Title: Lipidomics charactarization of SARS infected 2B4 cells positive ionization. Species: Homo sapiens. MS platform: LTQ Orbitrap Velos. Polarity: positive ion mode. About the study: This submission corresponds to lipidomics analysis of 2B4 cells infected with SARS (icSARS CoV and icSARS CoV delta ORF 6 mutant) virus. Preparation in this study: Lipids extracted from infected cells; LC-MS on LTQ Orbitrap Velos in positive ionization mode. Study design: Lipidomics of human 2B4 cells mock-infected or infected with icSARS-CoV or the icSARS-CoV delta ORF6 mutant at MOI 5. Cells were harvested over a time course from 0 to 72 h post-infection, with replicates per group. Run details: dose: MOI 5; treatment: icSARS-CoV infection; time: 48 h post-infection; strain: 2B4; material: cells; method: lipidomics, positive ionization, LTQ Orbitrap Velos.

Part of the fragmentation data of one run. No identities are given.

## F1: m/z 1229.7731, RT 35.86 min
366.045, 142
522.650, 88
540.592, 1000
542.075, 70
702.610, 176
864.746, 221
1026.715, 585
1067.882, 97
1211.977, 121
1212.985, 69

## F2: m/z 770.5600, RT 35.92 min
184.019, 1000
184.998, 263
185.983, 82
628.835, 31
629.571, 231
646.516, 62
711.571, 29
752.604, 63
753.620, 60
770.567, 45

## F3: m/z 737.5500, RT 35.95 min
184.022, 1000
185.020, 170
263.209, 44
475.388, 33
596.536, 143
601.607, 36
678.514, 102
681.450, 31
694.524, 46
719.497, 73

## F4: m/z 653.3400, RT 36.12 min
295.311, 449
296.326, 206
297.304, 222
322.045, 107
323.020, 72
324.014, 193
596.438, 73
597.428, 121
634.611, 55
636.225, 1000

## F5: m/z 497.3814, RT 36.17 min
127.056, 228
345.231, 523
353.261, 223
371.301, 176
397.288, 123
415.316, 907
427.329, 560
441.246, 1000
479.426, 562
480.364, 326

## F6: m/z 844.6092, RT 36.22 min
184.073, 283
252.268, 116
256.264, 26
264.268, 1000
282.279, 106
502.499, 42
504.514, 52
520.509, 72
659.597, 96

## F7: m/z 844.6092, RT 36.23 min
183.991, 24
264.240, 437
490.579, 34
502.518, 483
504.569, 85
520.538, 498
521.531, 32
659.641, 1000
682.599, 188
826.684, 34

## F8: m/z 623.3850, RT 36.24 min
91.054, 27
95.086, 49
104.107, 39
109.101, 28
119.085, 28
339.289, 29
455.197, 142
511.260, 1000
567.323, 416
623.381, 57

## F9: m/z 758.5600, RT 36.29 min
184.018, 1000
185.014, 231
186.024, 103
617.588, 28
699.636, 29
740.635, 22
741.473, 20

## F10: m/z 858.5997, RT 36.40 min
184.034, 1000
264.245, 61
282.998, 160
534.623, 79
577.572, 61
673.626, 292
713.554, 86
771.626, 98
840.725, 102
841.707, 83

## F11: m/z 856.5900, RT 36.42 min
184.012, 1000
657.636, 166
671.657, 125
673.581, 44
769.611, 109
776.504, 124
796.469, 139
797.555, 54
838.666, 156
839.460, 59

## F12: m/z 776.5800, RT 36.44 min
184.017, 349
506.451, 40
577.538, 53
591.608, 530
635.531, 1000
636.191, 47
758.573, 48

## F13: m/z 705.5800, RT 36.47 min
184.038, 1000
185.003, 295
185.997, 109
687.593, 169

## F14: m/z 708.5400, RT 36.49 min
184.073, 1000
185.077, 257
186.078, 124

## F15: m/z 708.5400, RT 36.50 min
184.010, 1000
184.992, 328
186.000, 149
350.215, 504
359.225, 172
596.364, 22
651.596, 23
652.468, 241
690.553, 99

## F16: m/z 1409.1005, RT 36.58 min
685.592, 31
703.614, 706
704.662, 49
705.613, 51
706.585, 725
717.665, 36
720.551, 94
887.666, 40
888.677, 65
889.648, 1000

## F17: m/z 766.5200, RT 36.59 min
184.049, 181
623.563, 79
624.570, 119
625.560, 1000
707.528, 56

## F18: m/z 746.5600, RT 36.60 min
184.021, 1000
185.008, 244
186.030, 91
359.319, 64
362.249, 680
385.277, 287
386.222, 34
388.287, 276
605.585, 109
728.517, 171

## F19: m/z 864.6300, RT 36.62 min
520.520, 89
521.545, 146
522.556, 186
539.613, 38
540.547, 119
653.678, 33
679.618, 87
728.641, 127
733.703, 28
846.675, 1000

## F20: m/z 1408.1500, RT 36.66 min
367.140, 25
702.696, 35
703.623, 577
704.640, 1000
705.688, 567
717.656, 36
719.732, 29
886.788, 214
887.732, 635
888.729, 456

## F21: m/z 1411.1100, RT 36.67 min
703.641, 339
704.617, 639
705.623, 395
706.596, 495
707.604, 754
708.580, 400
721.650, 64
889.698, 399
890.694, 1000
891.669, 769

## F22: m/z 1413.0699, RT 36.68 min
705.961, 44
706.599, 979
707.577, 1000
708.591, 42
720.604, 136
721.589, 142
889.675, 52
890.664, 86
891.668, 34
1354.125, 57

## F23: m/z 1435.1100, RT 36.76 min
703.620, 603
704.656, 44
705.685, 23
717.689, 31
730.659, 23
731.621, 48
732.590, 806
746.626, 80
914.770, 69
915.692, 1000

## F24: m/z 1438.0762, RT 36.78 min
705.842, 61
706.605, 875
720.573, 123
732.578, 1000
733.561, 55
734.601, 58
746.615, 117
915.641, 57
917.670, 69
1379.099, 56

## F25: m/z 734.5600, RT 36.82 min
184.011, 1000
185.005, 256
186.016, 103
376.236, 44

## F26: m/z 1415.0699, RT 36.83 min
706.546, 468
707.564, 981
708.573, 1000
709.561, 424
721.653, 125
722.601, 137
723.690, 60
890.711, 55
891.738, 70
1356.154, 78

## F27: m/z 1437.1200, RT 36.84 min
703.703, 429
704.680, 728
705.597, 410
731.628, 344
732.679, 427
733.589, 872
734.686, 650
915.676, 354
916.658, 1000
917.657, 978

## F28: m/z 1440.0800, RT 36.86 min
706.587, 568
707.609, 909
708.601, 542
720.651, 101
721.581, 161
732.636, 476
733.619, 1000
734.620, 681
747.646, 139
1381.149, 99

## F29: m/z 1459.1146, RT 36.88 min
685.642, 22
703.597, 542
706.504, 20
717.641, 27
752.643, 21
755.644, 26
756.584, 803
757.303, 26
770.609, 83
939.635, 1000

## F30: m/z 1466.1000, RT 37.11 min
732.608, 625
733.629, 1000
734.630, 601
746.618, 89
747.717, 137
748.652, 96
760.726, 77
916.659, 61
917.708, 57
1407.159, 70

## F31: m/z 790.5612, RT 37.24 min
184.029, 137
605.611, 1000
649.574, 116

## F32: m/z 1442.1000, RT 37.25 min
184.073, 1000
185.077, 202
186.077, 112

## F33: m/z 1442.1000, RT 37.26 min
706.615, 225
707.619, 627
708.579, 832
709.620, 706
710.639, 216
732.620, 257
733.620, 699
734.604, 1000
735.633, 807
736.631, 380

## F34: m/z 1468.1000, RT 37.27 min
703.703, 207
732.544, 283
733.551, 654
734.582, 1000
735.605, 767
736.644, 299
764.586, 238
765.587, 303
947.668, 257
948.755, 314

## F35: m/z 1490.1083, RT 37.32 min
732.593, 936
733.562, 43
746.611, 124
757.670, 32
758.622, 1000
772.597, 129
783.607, 24
915.662, 53
941.707, 51
1431.207, 56

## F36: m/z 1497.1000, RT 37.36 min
732.605, 812
733.610, 789
746.625, 111
747.619, 114
764.600, 911
765.622, 1000
778.633, 118
779.611, 134
791.706, 74
1438.083, 121

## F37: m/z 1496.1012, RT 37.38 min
706.584, 43
732.626, 852
746.631, 117
764.630, 1000
778.651, 116
790.683, 63
915.689, 59
947.757, 38
1437.229, 49

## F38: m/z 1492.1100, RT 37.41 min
732.591, 644
733.596, 969
734.673, 551
747.651, 156
758.604, 579
759.629, 1000
760.633, 804
773.628, 152
774.679, 130
1433.139, 145

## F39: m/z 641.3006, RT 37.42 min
249.241, 31
267.239, 707
340.005, 225
528.392, 29
583.360, 23
584.379, 244
585.395, 113
622.921, 31
624.253, 1000

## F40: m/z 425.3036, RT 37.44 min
175.114, 85
203.117, 364
204.126, 40
233.189, 59
257.090, 273
313.153, 209
368.269, 40
369.270, 1000
397.317, 34
407.327, 42

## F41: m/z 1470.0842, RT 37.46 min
706.606, 817
720.673, 103
736.781, 51
764.598, 1000
765.557, 53
766.746, 53
778.642, 94
889.646, 52
947.813, 57
1411.236, 50

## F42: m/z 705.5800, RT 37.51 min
184.028, 1000
185.000, 318
186.093, 131
687.616, 207

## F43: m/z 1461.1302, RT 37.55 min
703.583, 534
717.658, 37
728.656, 29
729.686, 63
732.673, 58
758.600, 800
759.423, 39
772.692, 101
915.656, 56
941.666, 1000

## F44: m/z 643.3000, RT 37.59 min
251.182, 20
267.237, 490
268.235, 189
269.204, 176
339.954, 70
341.012, 62
341.974, 187
624.119, 20
625.586, 202
626.295, 1000

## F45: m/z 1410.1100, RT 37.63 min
678.575, 540
703.614, 555
704.635, 594
706.565, 708
707.605, 666
720.589, 82
732.581, 383
746.711, 79
889.643, 771
890.667, 1000

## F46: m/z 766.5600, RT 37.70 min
183.993, 1000
184.984, 133
185.975, 39
525.338, 39
526.347, 23
624.550, 25
625.547, 221
749.523, 20

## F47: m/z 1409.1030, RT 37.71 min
676.666, 29
703.602, 668
705.765, 36
706.576, 771
717.703, 32
720.686, 85
732.608, 33
733.624, 28
809.727, 25
889.637, 1000

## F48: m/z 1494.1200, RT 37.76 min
125.000, 57
184.073, 1000
185.077, 194
186.078, 103

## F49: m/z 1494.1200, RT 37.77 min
732.597, 269
733.625, 769
734.631, 932
735.619, 550
736.616, 202
758.624, 198
759.655, 718
760.651, 1000
761.643, 871
762.642, 364

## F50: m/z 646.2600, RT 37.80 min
267.208, 109
268.255, 222
269.241, 227
270.278, 85
281.238, 199
364.313, 102
589.426, 140
628.232, 1000
629.340, 436
637.219, 306

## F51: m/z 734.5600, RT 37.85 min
184.050, 1000
185.019, 320
186.034, 124

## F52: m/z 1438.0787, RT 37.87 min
706.581, 961
720.610, 148
732.597, 1000
733.607, 46
734.625, 23
746.646, 162
889.653, 60
915.729, 70
917.737, 23
1379.093, 57

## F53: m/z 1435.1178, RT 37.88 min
703.654, 579
717.786, 46
732.608, 827
746.712, 80
915.686, 1000
1376.153, 21

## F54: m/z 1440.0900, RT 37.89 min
706.569, 518
707.594, 894
708.601, 526
720.681, 93
721.677, 110
732.598, 489
733.598, 1000
734.657, 543
747.632, 140
1381.199, 119

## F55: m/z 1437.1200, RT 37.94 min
703.697, 552
704.685, 889
705.621, 736
732.640, 722
733.675, 928
734.682, 475
759.613, 197
915.775, 433
916.690, 1000
917.697, 800

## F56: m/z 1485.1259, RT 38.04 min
703.617, 547
717.629, 27
732.642, 58
733.685, 52
752.624, 47
753.682, 46
782.623, 876
783.647, 35
796.751, 94
965.704, 1000

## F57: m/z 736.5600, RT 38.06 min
184.073, 1000
185.077, 249
186.077, 261
187.081, 58

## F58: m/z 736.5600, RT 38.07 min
184.025, 1000
185.019, 271
186.027, 275
187.041, 89
595.565, 33
718.720, 21

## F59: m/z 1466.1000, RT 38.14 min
707.654, 54
732.601, 630
733.613, 1000
734.622, 630
746.632, 86
747.685, 148
748.687, 105
759.691, 49
916.665, 67
1407.130, 59

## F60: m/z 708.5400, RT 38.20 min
184.016, 1000
185.029, 316
186.015, 146
652.444, 30

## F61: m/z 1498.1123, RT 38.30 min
732.629, 466
733.631, 435
746.600, 106
747.689, 101
766.644, 914
767.640, 1000
780.698, 84
781.669, 121
915.809, 76
1440.201, 93

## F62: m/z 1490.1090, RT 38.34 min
732.592, 996
746.691, 125
758.604, 1000
772.717, 139
783.759, 36
784.719, 21
915.780, 52
941.802, 53
1431.258, 63

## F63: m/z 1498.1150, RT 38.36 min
706.599, 30
732.621, 500
740.651, 28
746.629, 83
766.668, 1000
780.594, 103
792.733, 35
915.651, 46
949.789, 35
1439.178, 46

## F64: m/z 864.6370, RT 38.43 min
184.073, 632
189.033, 70
256.264, 205
266.285, 211
284.295, 354
343.766, 63
391.818, 72
392.116, 71
522.523, 1000
811.444, 71

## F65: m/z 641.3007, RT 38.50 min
249.198, 35
267.233, 771
339.993, 234
622.700, 24
624.236, 1000

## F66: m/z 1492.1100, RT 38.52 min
732.643, 551
733.656, 860
734.647, 526
747.654, 133
758.648, 527
759.657, 1000
760.683, 644
773.661, 130
774.742, 120
1433.178, 119

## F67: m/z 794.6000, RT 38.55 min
184.010, 1000
185.002, 209
186.034, 52
651.652, 33
652.569, 23
653.583, 115

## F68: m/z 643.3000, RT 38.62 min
267.285, 408
268.291, 172
269.270, 139
340.110, 47
341.091, 47
342.028, 134
586.562, 27
624.438, 31
625.499, 134
626.313, 1000

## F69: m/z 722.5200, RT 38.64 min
146.981, 25
184.073, 1000
185.077, 245
186.077, 112
266.284, 25
359.256, 56
364.261, 25

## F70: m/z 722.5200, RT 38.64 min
184.035, 142
185.047, 41
359.255, 315
361.268, 44
362.241, 145
364.262, 1000
598.531, 46
704.555, 173

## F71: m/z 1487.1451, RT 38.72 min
703.638, 38
705.676, 548
758.740, 35
782.658, 1000
783.662, 34
784.665, 61
796.752, 93
965.720, 875
966.729, 35
967.731, 79

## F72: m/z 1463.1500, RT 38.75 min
704.621, 22
705.638, 607
719.680, 41
758.608, 1000
759.570, 41
772.628, 96
888.730, 27
941.695, 870
942.797, 33

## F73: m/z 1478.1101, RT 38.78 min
720.591, 763
721.268, 36
732.579, 132
734.609, 134
746.617, 150
758.626, 1000
772.636, 140
903.708, 40
941.755, 72
1419.095, 67

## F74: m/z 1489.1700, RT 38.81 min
705.662, 561
706.622, 90
707.703, 120
782.745, 161
783.746, 309
784.738, 1000
785.714, 59
798.671, 123
966.724, 257
967.801, 875

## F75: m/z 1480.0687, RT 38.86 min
720.605, 583
721.679, 926
722.606, 542
733.616, 162
734.698, 159
747.741, 184
758.728, 536
759.617, 1000
760.603, 669
1421.244, 220

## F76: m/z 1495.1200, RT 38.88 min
732.683, 417
735.668, 421
736.714, 1000
737.717, 917
758.665, 553
759.701, 401
760.733, 395
761.681, 594
790.607, 677
973.695, 547

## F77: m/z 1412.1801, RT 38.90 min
705.637, 527
706.626, 1000
707.624, 599
719.630, 21
720.687, 66
721.730, 34
888.720, 141
889.705, 479
890.682, 448

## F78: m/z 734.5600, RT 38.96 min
184.062, 1000
185.053, 327
186.037, 125
350.254, 53
385.286, 23

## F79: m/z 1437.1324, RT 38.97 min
704.573, 26
705.633, 649
706.447, 24
719.679, 37
732.607, 1000
746.662, 86
915.659, 990
1378.258, 24

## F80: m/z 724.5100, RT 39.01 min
267.254, 24
359.281, 170
360.280, 316
361.271, 241
364.283, 692
365.274, 1000
366.273, 525
583.570, 52
668.415, 103
706.568, 334

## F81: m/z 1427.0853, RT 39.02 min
705.643, 386
706.712, 547
707.747, 229
719.857, 121
720.701, 539
721.592, 1000
722.606, 360
903.722, 454
904.728, 717
905.761, 563

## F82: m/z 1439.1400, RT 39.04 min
705.626, 345
706.618, 722
707.593, 437
732.594, 587
733.595, 1000
734.607, 500
747.618, 89
915.661, 306
916.678, 733
917.671, 567

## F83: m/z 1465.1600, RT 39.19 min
705.630, 362
706.634, 615
707.626, 381
732.589, 193
758.636, 588
759.608, 1000
760.713, 560
941.712, 259
942.715, 665
943.707, 595

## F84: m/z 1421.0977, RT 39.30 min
705.777, 380
706.841, 79
707.759, 79
714.540, 168
715.657, 189
716.598, 1000
719.672, 57
897.617, 58
898.959, 115
899.673, 574

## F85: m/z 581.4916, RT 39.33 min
123.027, 82
201.140, 68
267.256, 129
279.247, 1000
283.185, 91
455.342, 109
489.510, 103
525.350, 607
563.516, 271
565.062, 65

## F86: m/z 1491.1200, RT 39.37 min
706.633, 360
732.642, 817
733.612, 717
758.651, 691
759.719, 1000
784.793, 346
785.679, 586
786.660, 407
968.771, 384
969.773, 305

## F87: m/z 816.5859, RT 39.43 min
184.028, 1000
506.399, 41
550.369, 163
631.608, 164
675.613, 127
756.633, 23

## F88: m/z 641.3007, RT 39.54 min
249.232, 35
267.219, 689
339.991, 230
584.425, 23
585.522, 76
622.846, 22
624.240, 1000

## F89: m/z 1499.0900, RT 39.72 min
690.588, 580
691.734, 413
707.664, 323
759.667, 283
766.710, 388
767.737, 487
808.686, 882
809.678, 1000
965.737, 355
1440.393, 270

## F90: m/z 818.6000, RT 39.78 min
184.016, 1000
185.002, 172
186.000, 34
507.352, 22
550.363, 59
551.359, 112
552.350, 40
633.622, 79
759.533, 20
801.481, 81

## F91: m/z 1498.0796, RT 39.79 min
690.598, 736
706.661, 169
707.631, 179
732.616, 395
740.670, 181
758.662, 313
766.689, 677
791.607, 250
792.722, 437
808.602, 1000

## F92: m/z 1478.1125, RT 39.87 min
720.611, 812
732.603, 646
734.613, 137
746.620, 663
758.615, 1000
760.671, 95
772.624, 139
903.743, 51
941.687, 73
1419.125, 102

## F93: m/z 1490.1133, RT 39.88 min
706.605, 106
732.592, 885
746.613, 120
758.616, 1000
772.637, 134
784.634, 172
785.708, 60
941.660, 50
967.739, 47
1431.076, 58

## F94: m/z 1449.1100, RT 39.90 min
690.605, 842
691.602, 794
717.682, 120
732.617, 108
758.615, 930
759.612, 1000
772.647, 148
773.636, 122
942.722, 103
1390.152, 111

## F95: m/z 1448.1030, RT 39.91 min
690.601, 801
704.701, 121
716.598, 92
732.649, 70
758.632, 1000
772.643, 146
873.663, 45
941.761, 81
1389.188, 63

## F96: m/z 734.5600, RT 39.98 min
184.036, 1000
185.024, 259
186.029, 111

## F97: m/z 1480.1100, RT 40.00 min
690.564, 578
721.597, 445
733.648, 522
734.620, 320
746.660, 365
747.677, 562
748.707, 403
759.702, 455
760.622, 339
790.597, 1000

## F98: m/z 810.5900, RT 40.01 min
184.022, 1000
184.994, 137
186.004, 27
528.272, 44
625.596, 33
810.587, 267

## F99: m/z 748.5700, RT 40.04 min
184.032, 1000
185.015, 255
186.008, 99
359.254, 71
364.271, 30
388.257, 46
390.274, 258
730.547, 64

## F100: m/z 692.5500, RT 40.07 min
184.029, 1000
185.022, 226
186.005, 102
451.310, 35
452.335, 35
636.476, 66
